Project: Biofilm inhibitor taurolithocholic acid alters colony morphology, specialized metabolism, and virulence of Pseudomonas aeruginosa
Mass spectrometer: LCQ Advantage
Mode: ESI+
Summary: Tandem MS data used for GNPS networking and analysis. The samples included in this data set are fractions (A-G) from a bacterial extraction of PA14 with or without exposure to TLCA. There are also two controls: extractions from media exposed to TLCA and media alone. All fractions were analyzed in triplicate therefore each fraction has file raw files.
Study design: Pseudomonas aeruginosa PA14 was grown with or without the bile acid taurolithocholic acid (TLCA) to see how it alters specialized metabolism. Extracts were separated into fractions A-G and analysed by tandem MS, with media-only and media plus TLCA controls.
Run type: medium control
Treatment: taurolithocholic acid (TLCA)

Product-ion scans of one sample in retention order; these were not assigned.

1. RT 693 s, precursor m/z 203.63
m/z | 167.90 | 168.72 | 184.73 | 185.77 | 186.56 | 203.80
RelativeIntensity | 964 | 2167 | 329 | 2236 | 10000 | 1439

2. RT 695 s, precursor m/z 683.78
m/z | 238.50 | 354.83 | 356.85 | 358.35 | 428.73 | 444.57 | 683.84
RelativeIntensity | 629 | 1149 | 335 | 3655 | 10000 | 453 | 484

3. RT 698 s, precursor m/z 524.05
m/z | 234.20 | 236.82 | 297.75 | 323.36 | 335.97 | 352.99 | 395.39 | 396.27 | 397.58 | 403.74 | 407.58 | 409.25 | 410.62 | 411.59 | 433.60 | 437.58 | 467.56 | 483.60 | 488.70 | 508.26 | 522.29 | 523.79
RelativeIntensity | 1811 | 666 | 762 | 1164 | 766 | 1186 | 2129 | 3473 | 849 | 1618 | 696 | 4660 | 10000 | 2012 | 1141 | 751 | 871 | 4683 | 982 | 1259 | 2054 | 3318

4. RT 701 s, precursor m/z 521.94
m/z | 297.53 | 333.63 | 351.37 | 395.56 | 409.63 | 521.85
RelativeIntensity | 376 | 318 | 826 | 4846 | 10000 | 1190

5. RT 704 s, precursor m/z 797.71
m/z | 414.15 | 575.87 | 680.15 | 689.10 | 722.15 | 736.70 | 737.93 | 764.44 | 767.40 | 769.69 | 779.54 | 798.01
RelativeIntensity | 4241 | 2640 | 1093 | 3896 | 4368 | 4420 | 10000 | 6670 | 4273 | 522 | 4931 | 3839

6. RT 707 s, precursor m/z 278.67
m/z | 115.79 | 120.87 | 123.69 | 148.76 | 154.88 | 157.79 | 166.60 | 200.56 | 204.56 | 206.59 | 222.53 | 231.73 | 241.69 | 242.47 | 250.30 | 257.10 | 260.01 | 260.79 | 263.56 | 264.34 | 278.79
RelativeIntensity | 1496 | 491 | 317 | 4795 | 481 | 1623 | 7711 | 573 | 10000 | 395 | 608 | 1195 | 710 | 932 | 636 | 864 | 3121 | 3876 | 1063 | 558 | 4741

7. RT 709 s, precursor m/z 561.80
m/z | 405.64 | 420.31 | 431.64 | 436.04 | 441.23 | 444.47 | 448.58 | 460.62 | 473.93 | 477.55 | 488.72 | 492.11 | 497.91 | 514.73 | 516.67 | 518.85 | 525.11 | 526.04 | 531.84 | 547.94 | 555.40 | 561.81
RelativeIntensity | 3414 | 1382 | 6661 | 2989 | 1181 | 5111 | 9133 | 3225 | 1935 | 1724 | 6058 | 824 | 7490 | 8537 | 1269 | 1914 | 1370 | 1308 | 7302 | 1709 | 10000 | 5978

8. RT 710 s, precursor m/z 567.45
m/z | 222.98 | 283.15 | 342.73 | 419.85 | 422.69 | 463.61 | 468.53 | 490.82 | 492.18 | 503.08 | 510.94 | 518.71 | 520.78 | 521.68 | 530.42 | 531.77 | 534.97 | 541.35 | 548.79 | 552.72 | 554.39 | 567.28
RelativeIntensity | 2706 | 2572 | 1975 | 2439 | 3198 | 3563 | 6805 | 2712 | 2894 | 2668 | 6367 | 10000 | 8725 | 4340 | 8666 | 3616 | 3760 | 2703 | 8010 | 3976 | 3469 | 9403

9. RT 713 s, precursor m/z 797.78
m/z | 426.84 | 441.58 | 731.32 | 742.55 | 751.78 | 762.90 | 778.84
RelativeIntensity | 2788 | 4562 | 5197 | 3699 | 10000 | 2666 | 3456

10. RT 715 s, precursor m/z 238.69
m/z | 114.91 | 122.50 | 140.14 | 142.70 | 154.88 | 159.79 | 160.82 | 162.69 | 178.91 | 180.04 | 180.68 | 191.44 | 192.82 | 194.72 | 202.68 | 207.11 | 210.86 | 219.60 | 220.67 | 223.21 | 238.84
RelativeIntensity | 274 | 463 | 582 | 523 | 487 | 389 | 1903 | 6064 | 790 | 322 | 798 | 864 | 922 | 288 | 642 | 614 | 664 | 1134 | 7663 | 432 | 10000

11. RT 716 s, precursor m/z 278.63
m/z | 112.26 | 124.70 | 148.72 | 166.63 | 203.79 | 204.52 | 218.72 | 220.74 | 222.74 | 232.53 | 242.76 | 245.76 | 249.36 | 259.60 | 260.59 | 263.21 | 264.35 | 278.92
RelativeIntensity | 746 | 662 | 4243 | 10000 | 1125 | 6629 | 1235 | 1162 | 418 | 686 | 955 | 1210 | 1146 | 4104 | 7450 | 2568 | 796 | 3714

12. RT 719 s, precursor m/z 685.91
m/z | 299.58 | 354.84 | 355.84 | 356.77 | 358.58 | 359.57 | 360.51 | 428.83 | 429.78 | 430.82 | 444.81 | 667.71 | 685.83
RelativeIntensity | 482 | 1719 | 888 | 637 | 1918 | 1110 | 1514 | 9417 | 10000 | 6943 | 766 | 661 | 910

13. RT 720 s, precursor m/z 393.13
m/z | 148.87 | 149.88 | 150.92 | 166.58 | 167.70 | 168.74 | 260.11 | 261.18 | 262.59 | 278.74 | 279.73 | 280.70 | 345.50 | 374.90 | 392.97
RelativeIntensity | 10000 | 6733 | 2786 | 3787 | 4680 | 2148 | 2666 | 4788 | 1100 | 4397 | 9443 | 5132 | 582 | 767 | 745

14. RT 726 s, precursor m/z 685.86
m/z | 238.38 | 298.63 | 332.25 | 354.76 | 355.79 | 356.88 | 358.44 | 359.48 | 360.30 | 387.53 | 428.77 | 429.80 | 430.70 | 444.60 | 445.61 | 667.71 | 685.83
RelativeIntensity | 345 | 515 | 315 | 912 | 1148 | 637 | 1584 | 2364 | 464 | 325 | 7122 | 10000 | 5863 | 498 | 325 | 465 | 419

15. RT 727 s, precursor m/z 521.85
m/z | 297.50 | 299.65 | 301.52 | 331.64 | 351.09 | 381.32 | 382.03 | 394.68 | 395.54 | 407.73 | 409.04 | 409.68 | 521.88
RelativeIntensity | 610 | 661 | 381 | 399 | 1332 | 489 | 355 | 366 | 6533 | 365 | 687 | 10000 | 754

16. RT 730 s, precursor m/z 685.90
m/z | 238.65 | 284.63 | 354.87 | 355.76 | 356.83 | 357.89 | 358.56 | 359.52 | 360.45 | 428.80 | 429.76 | 430.78 | 445.82 | 667.55 | 684.08 | 685.85
RelativeIntensity | 375 | 535 | 1131 | 1027 | 672 | 373 | 1402 | 1859 | 865 | 7739 | 10000 | 5769 | 524 | 540 | 674 | 781

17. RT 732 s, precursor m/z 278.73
m/z | 114.91 | 122.60 | 140.88 | 144.93 | 147.74 | 148.81 | 161.61 | 166.62 | 188.62 | 204.41 | 206.07 | 208.11 | 209.62 | 232.85 | 235.61 | 242.50 | 249.53 | 250.72 | 260.95 | 262.02 | 274.61 | 278.91
RelativeIntensity | 659 | 561 | 522 | 374 | 718 | 2656 | 792 | 4543 | 571 | 8531 | 416 | 383 | 950 | 1380 | 603 | 1340 | 1233 | 1268 | 4543 | 1478 | 830 | 10000

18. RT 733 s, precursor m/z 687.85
m/z | 268.72 | 354.53 | 355.75 | 356.82 | 357.81 | 358.54 | 359.51 | 360.46 | 361.33 | 428.72 | 429.71 | 430.70 | 431.74 | 432.84 | 462.59 | 669.53 | 670.57 | 686.06 | 687.96
RelativeIntensity | 710 | 929 | 431 | 1437 | 1446 | 763 | 3097 | 1361 | 518 | 1903 | 2519 | 10000 | 8309 | 1971 | 689 | 670 | 306 | 388 | 394

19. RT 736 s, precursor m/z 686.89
m/z | 354.79 | 355.69 | 356.77 | 357.81 | 358.61 | 359.68 | 360.50 | 361.39 | 428.82 | 429.79 | 430.78 | 431.76 | 446.81 | 668.66 | 685.19 | 686.68
RelativeIntensity | 828 | 340 | 1496 | 452 | 1195 | 1285 | 669 | 372 | 4982 | 4185 | 10000 | 1034 | 599 | 676 | 1353 | 302

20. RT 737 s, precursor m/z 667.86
m/z | 406.78 | 479.81 | 526.66 | 533.23 | 622.08 | 667.97
RelativeIntensity | 5746 | 9407 | 3722 | 3566 | 7479 | 10000

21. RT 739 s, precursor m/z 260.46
m/z | 113.77 | 135.92 | 154.87 | 182.54 | 184.74 | 185.55 | 188.65 | 196.45 | 215.55 | 219.90 | 224.77 | 227.31 | 228.49 | 231.66 | 232.91 | 241.77 | 242.64 | 245.46 | 260.85
RelativeIntensity | 391 | 408 | 246 | 892 | 415 | 291 | 349 | 876 | 341 | 356 | 1120 | 250 | 497 | 227 | 1479 | 900 | 6377 | 415 | 10000

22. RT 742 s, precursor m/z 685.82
m/z | 298.50 | 355.01 | 355.88 | 356.88 | 358.34 | 359.45 | 360.41 | 373.15 | 428.81 | 429.79 | 430.80 | 684.12
RelativeIntensity | 410 | 1163 | 584 | 498 | 3332 | 926 | 1127 | 360 | 6779 | 10000 | 3972 | 492

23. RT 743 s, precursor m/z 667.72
m/z | 439.61 | 536.66 | 582.42 | 658.63 | 667.82
RelativeIntensity | 9498 | 3542 | 5278 | 4361 | 10000

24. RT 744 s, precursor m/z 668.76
m/z | 360.76 | 400.93 | 439.67 | 526.68 | 528.37 | 537.89 | 592.62 | 604.56 | 623.51 | 652.31 | 659.86
RelativeIntensity | 10000 | 876 | 1845 | 4071 | 1768 | 8876 | 5843 | 3738 | 3725 | 4025 | 1175

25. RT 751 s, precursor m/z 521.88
m/z | 283.54 | 297.10 | 299.67 | 301.36 | 333.64 | 351.12 | 395.53 | 409.64 | 421.39 | 504.69 | 505.76 | 521.93
RelativeIntensity | 309 | 353 | 309 | 313 | 352 | 1381 | 6064 | 10000 | 355 | 307 | 338 | 694

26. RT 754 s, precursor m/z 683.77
m/z | 284.58 | 354.83 | 355.98 | 357.46 | 358.45 | 428.73 | 683.74
RelativeIntensity | 643 | 2031 | 325 | 489 | 4646 | 10000 | 724

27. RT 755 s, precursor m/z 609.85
m/z | 268.71 | 284.70 | 298.37 | 354.76 | 370.68 | 372.31 | 386.44 | 396.09 | 414.78 | 488.73 | 576.76 | 609.73
RelativeIntensity | 333 | 1484 | 1011 | 10000 | 717 | 543 | 347 | 365 | 303 | 361 | 665 | 824

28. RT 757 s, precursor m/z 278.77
m/z | 115.80 | 136.94 | 148.84 | 166.52 | 197.97 | 202.79 | 203.81 | 204.58 | 209.75 | 214.57 | 220.61 | 222.57 | 236.78 | 242.65 | 243.71 | 245.75 | 248.65 | 260.47 | 261.79 | 263.19 | 264.66 | 278.78
RelativeIntensity | 932 | 1562 | 10000 | 9466 | 622 | 1104 | 1323 | 7374 | 1411 | 537 | 1599 | 717 | 1969 | 935 | 496 | 2656 | 1628 | 8605 | 757 | 655 | 687 | 8326

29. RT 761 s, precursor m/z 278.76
m/z | 96.77 | 114.72 | 120.67 | 148.88 | 166.56 | 184.48 | 189.99 | 200.77 | 203.29 | 204.56 | 221.65 | 223.26 | 230.68 | 235.90 | 242.64 | 245.11 | 249.56 | 259.87 | 260.69 | 263.43 | 274.61 | 278.78
RelativeIntensity | 496 | 482 | 331 | 4004 | 6978 | 371 | 1654 | 461 | 706 | 10000 | 482 | 303 | 1449 | 842 | 3142 | 332 | 545 | 712 | 3599 | 696 | 554 | 7578

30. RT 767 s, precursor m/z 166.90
m/z | 104.67 | 119.87 | 120.89 | 122.64 | 124.83 | 138.92 | 148.76 | 149.70 | 165.00 | 166.75
RelativeIntensity | 588 | 1348 | 1018 | 348 | 451 | 323 | 3919 | 1168 | 331 | 10000

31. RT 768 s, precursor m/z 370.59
m/z | 120.67 | 146.65 | 151.57 | 176.71 | 261.29 | 266.96 | 281.56 | 284.63 | 294.73 | 296.96 | 304.29 | 312.93 | 318.89 | 324.60 | 335.02 | 342.89 | 344.24 | 351.54 | 352.49 | 353.19 | 354.74 | 370.93
RelativeIntensity | 1482 | 1024 | 1548 | 1343 | 2316 | 4551 | 1060 | 1077 | 1045 | 1260 | 2034 | 941 | 1047 | 1759 | 1160 | 2605 | 2744 | 1285 | 2496 | 1842 | 10000 | 1483

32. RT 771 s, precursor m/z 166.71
m/z | 104.64 | 119.79 | 120.98 | 138.72 | 147.98 | 148.69 | 149.69 | 166.85
RelativeIntensity | 496 | 2806 | 617 | 855 | 469 | 6106 | 826 | 10000

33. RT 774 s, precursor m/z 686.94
m/z | 343.48 | 354.97 | 355.72 | 356.78 | 357.89 | 358.59 | 359.52 | 360.58 | 361.43 | 428.81 | 429.80 | 430.80 | 431.75 | 446.74 | 668.61 | 686.97
RelativeIntensity | 332 | 400 | 844 | 590 | 667 | 547 | 1198 | 945 | 318 | 3592 | 4251 | 10000 | 2760 | 343 | 909 | 857

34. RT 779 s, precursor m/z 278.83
m/z | 80.67 | 104.86 | 122.84 | 148.92 | 165.84 | 166.69 | 186.64 | 199.86 | 204.51 | 207.82 | 209.82 | 220.16 | 231.62 | 233.80 | 243.68 | 250.86 | 259.53 | 260.65 | 261.96 | 264.07 | 268.03 | 278.83
RelativeIntensity | 479 | 439 | 983 | 5327 | 460 | 5239 | 735 | 797 | 10000 | 614 | 953 | 1368 | 612 | 911 | 729 | 1376 | 908 | 4365 | 676 | 390 | 567 | 5166

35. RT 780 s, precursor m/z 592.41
m/z | 323.45 | 341.89 | 403.54 | 420.48 | 447.48 | 463.63 | 464.42 | 465.39 | 478.46 | 479.54 | 517.93 | 545.72 | 577.29
RelativeIntensity | 3258 | 1396 | 6272 | 2492 | 3675 | 4384 | 3908 | 9044 | 9100 | 10000 | 1470 | 5336 | 5126

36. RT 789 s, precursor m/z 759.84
m/z | 266.83 | 280.94 | 282.01 | 282.72 | 283.83 | 296.89 | 298.50 | 299.59 | 300.49 | 354.83 | 355.93 | 358.38 | 359.53 | 360.54 | 428.85 | 429.81 | 430.79 | 502.66 | 503.67 | 504.81 | 521.36 | 741.56
RelativeIntensity | 727 | 884 | 769 | 657 | 639 | 716 | 10000 | 4440 | 1196 | 391 | 932 | 1053 | 1353 | 769 | 3566 | 2987 | 1384 | 5806 | 9938 | 1756 | 462 | 1049

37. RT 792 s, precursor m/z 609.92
m/z | 238.53 | 284.63 | 298.37 | 354.76 | 370.63 | 372.62 | 386.27 | 576.71 | 592.63 | 609.73
RelativeIntensity | 463 | 1055 | 1189 | 10000 | 786 | 727 | 334 | 709 | 348 | 2062

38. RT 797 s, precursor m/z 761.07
m/z | 280.92 | 297.80 | 298.51 | 299.50 | 300.50 | 301.62 | 341.91 | 356.63 | 358.52 | 360.42 | 416.84 | 428.72 | 429.74 | 430.74 | 431.82 | 502.69 | 503.76 | 504.71 | 505.72 | 742.76 | 743.73 | 760.80
RelativeIntensity | 1357 | 749 | 6175 | 5474 | 4339 | 788 | 505 | 678 | 1534 | 2272 | 607 | 2653 | 1777 | 4173 | 1337 | 2750 | 3821 | 10000 | 2153 | 2088 | 861 | 1671

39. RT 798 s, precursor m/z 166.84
m/z | 83.40 | 94.77 | 104.87 | 109.90 | 119.88 | 120.83 | 138.56 | 147.44 | 148.67 | 149.69 | 165.11 | 166.81
RelativeIntensity | 293 | 432 | 220 | 205 | 1119 | 1375 | 620 | 333 | 3552 | 575 | 971 | 10000

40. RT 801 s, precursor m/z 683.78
m/z | 298.66 | 354.90 | 358.35 | 428.72
RelativeIntensity | 378 | 1050 | 3630 | 10000

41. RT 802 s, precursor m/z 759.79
m/z | 266.59 | 267.80 | 282.78 | 283.51 | 296.85 | 297.77 | 298.52 | 299.48 | 300.49 | 354.67 | 355.68 | 358.50 | 359.49 | 428.72 | 429.78 | 430.71 | 444.65 | 502.75 | 503.73 | 504.66 | 741.58 | 758.21
RelativeIntensity | 744 | 401 | 576 | 525 | 362 | 639 | 10000 | 5709 | 804 | 504 | 836 | 1444 | 1232 | 2553 | 2237 | 959 | 364 | 3012 | 6962 | 2536 | 590 | 931

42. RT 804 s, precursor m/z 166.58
m/z | 84.89 | 94.75 | 104.88 | 106.57 | 110.96 | 119.82 | 120.80 | 123.93 | 138.77 | 147.95 | 148.75 | 152.25 | 166.79
RelativeIntensity | 119 | 370 | 404 | 365 | 329 | 3596 | 2060 | 189 | 392 | 873 | 3736 | 625 | 10000

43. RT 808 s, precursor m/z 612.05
m/z | 226.81 | 240.20 | 284.64 | 285.61 | 286.73 | 296.11 | 298.59 | 354.85 | 355.83 | 356.76 | 370.71 | 371.51 | 372.38 | 409.46 | 414.08 | 434.47 | 471.71 | 556.87 | 571.35 | 577.84 | 578.76 | 594.52
RelativeIntensity | 616 | 1098 | 1041 | 765 | 1476 | 934 | 516 | 6411 | 3098 | 10000 | 814 | 647 | 1362 | 853 | 741 | 822 | 780 | 577 | 568 | 496 | 1382 | 1456

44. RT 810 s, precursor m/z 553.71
m/z | 210.91 | 270.46 | 315.59 | 325.88 | 343.07 | 350.95 | 370.68 | 385.76 | 391.94 | 404.01 | 425.51 | 433.76 | 491.42 | 517.96 | 521.03 | 523.37 | 524.40 | 525.19 | 536.24 | 544.72 | 552.17 | 554.07
RelativeIntensity | 1564 | 699 | 679 | 10000 | 2087 | 1088 | 5967 | 1160 | 957 | 742 | 991 | 994 | 1107 | 1124 | 803 | 1475 | 1267 | 704 | 4863 | 3462 | 1874 | 2263

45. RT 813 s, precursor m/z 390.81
m/z | 112.40 | 148.87 | 166.62 | 260.36 | 278.65
RelativeIntensity | 363 | 10000 | 5972 | 2336 | 9097

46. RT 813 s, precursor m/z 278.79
m/z | 115.51 | 124.94 | 131.83 | 136.28 | 148.83 | 166.62 | 191.50 | 193.58 | 204.53 | 231.98 | 232.91 | 236.38 | 242.54 | 246.63 | 254.07 | 258.33 | 259.94 | 260.78 | 263.55 | 278.94
RelativeIntensity | 780 | 941 | 522 | 357 | 2324 | 10000 | 1175 | 554 | 8181 | 1269 | 1689 | 1338 | 3097 | 1496 | 324 | 696 | 3043 | 2001 | 1027 | 4304

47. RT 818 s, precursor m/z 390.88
m/z | 112.56 | 148.88 | 166.64 | 260.34 | 278.65
RelativeIntensity | 408 | 10000 | 5269 | 1821 | 7930

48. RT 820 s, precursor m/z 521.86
m/z | 283.42 | 333.47 | 351.38 | 381.44 | 395.50 | 408.79 | 409.63 | 504.89 | 505.65 | 521.70
RelativeIntensity | 389 | 469 | 1069 | 345 | 5522 | 478 | 10000 | 531 | 306 | 565

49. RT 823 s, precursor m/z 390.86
m/z | 112.62 | 148.85 | 166.64 | 260.32 | 277.86 | 278.65
RelativeIntensity | 396 | 10000 | 4951 | 2727 | 324 | 8335

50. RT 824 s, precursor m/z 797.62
m/z | 441.68 | 535.37 | 582.85 | 648.97 | 737.67
RelativeIntensity | 3846 | 10000 | 2091 | 3968 | 1324

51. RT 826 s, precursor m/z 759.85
m/z | 266.77 | 280.80 | 281.86 | 282.81 | 284.50 | 297.75 | 298.55 | 299.54 | 300.51 | 354.68 | 358.65 | 359.59 | 360.42 | 428.76 | 429.76 | 430.75 | 488.89 | 502.71 | 503.71 | 504.71 | 564.85 | 741.70
RelativeIntensity | 644 | 838 | 400 | 961 | 500 | 1198 | 10000 | 5776 | 2211 | 480 | 1007 | 1002 | 479 | 4668 | 3680 | 1107 | 332 | 4113 | 8637 | 3113 | 334 | 1092

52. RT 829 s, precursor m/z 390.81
m/z | 112.53 | 148.87 | 166.64 | 260.29 | 278.62
RelativeIntensity | 504 | 10000 | 4089 | 2233 | 7334

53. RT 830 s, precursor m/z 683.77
m/z | 238.55 | 266.69 | 283.66 | 298.29 | 340.76 | 354.63 | 358.40 | 386.58 | 428.67 | 674.06 | 683.99
RelativeIntensity | 394 | 339 | 320 | 800 | 320 | 1097 | 3669 | 341 | 10000 | 334 | 332

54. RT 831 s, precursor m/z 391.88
m/z | 112.66 | 148.87 | 166.67 | 259.26 | 260.37 | 278.63
RelativeIntensity | 369 | 7241 | 3420 | 556 | 4922 | 10000

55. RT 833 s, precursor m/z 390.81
m/z | 112.54 | 148.87 | 166.65 | 259.45 | 260.37 | 278.65
RelativeIntensity | 656 | 10000 | 3835 | 370 | 2319 | 7876

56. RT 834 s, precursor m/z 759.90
m/z | 248.93 | 266.84 | 267.86 | 280.75 | 281.94 | 284.80 | 297.73 | 298.56 | 299.49 | 300.52 | 314.41 | 356.71 | 358.45 | 359.54 | 360.49 | 428.81 | 429.80 | 430.75 | 502.77 | 503.76 | 504.76 | 741.47
RelativeIntensity | 380 | 571 | 348 | 935 | 1161 | 475 | 571 | 10000 | 5042 | 1607 | 322 | 374 | 2259 | 1486 | 360 | 3375 | 2621 | 1759 | 5321 | 6952 | 1894 | 863

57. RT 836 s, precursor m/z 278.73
m/z | 108.51 | 136.81 | 146.79 | 148.82 | 166.59 | 203.88 | 204.57 | 218.59 | 219.56 | 231.49 | 239.35 | 245.53 | 246.67 | 249.63 | 250.36 | 259.82 | 260.86 | 261.55 | 264.61 | 266.64 | 269.21 | 278.81
RelativeIntensity | 572 | 482 | 465 | 7051 | 7019 | 3037 | 10000 | 1195 | 1060 | 514 | 1545 | 1198 | 1070 | 978 | 556 | 2738 | 1511 | 820 | 1692 | 988 | 1220 | 6556

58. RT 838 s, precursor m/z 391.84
m/z | 112.55 | 148.88 | 166.63 | 258.49 | 259.96 | 260.56 | 277.74 | 278.63 | 279.69
RelativeIntensity | 589 | 7583 | 3792 | 301 | 3088 | 3118 | 461 | 10000 | 306

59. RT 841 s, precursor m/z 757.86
m/z | 266.70 | 280.69 | 282.44 | 284.55 | 297.16 | 298.45 | 312.44 | 344.47 | 354.69 | 358.42 | 414.70 | 428.77 | 502.68
RelativeIntensity | 693 | 746 | 1543 | 479 | 863 | 10000 | 490 | 343 | 718 | 3098 | 314 | 3879 | 5376

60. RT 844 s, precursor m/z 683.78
m/z | 284.68 | 298.53 | 354.85 | 358.34 | 428.76 | 444.77 | 446.46 | 683.82
RelativeIntensity | 572 | 392 | 1007 | 3411 | 10000 | 492 | 383 | 553

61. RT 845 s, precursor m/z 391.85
m/z | 112.50 | 148.86 | 166.61 | 260.32 | 278.64
RelativeIntensity | 645 | 6753 | 3159 | 6572 | 10000

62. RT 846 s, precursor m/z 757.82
m/z | 266.80 | 280.83 | 282.55 | 297.63 | 298.48 | 344.38 | 354.68 | 357.61 | 358.43 | 414.62 | 428.76 | 502.69
RelativeIntensity | 809 | 432 | 934 | 793 | 10000 | 325 | 354 | 336 | 2644 | 644 | 2864 | 6196

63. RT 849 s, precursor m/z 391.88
m/z | 112.55 | 148.87 | 166.63 | 259.64 | 260.41 | 278.63
RelativeIntensity | 523 | 6533 | 2654 | 656 | 4900 | 10000
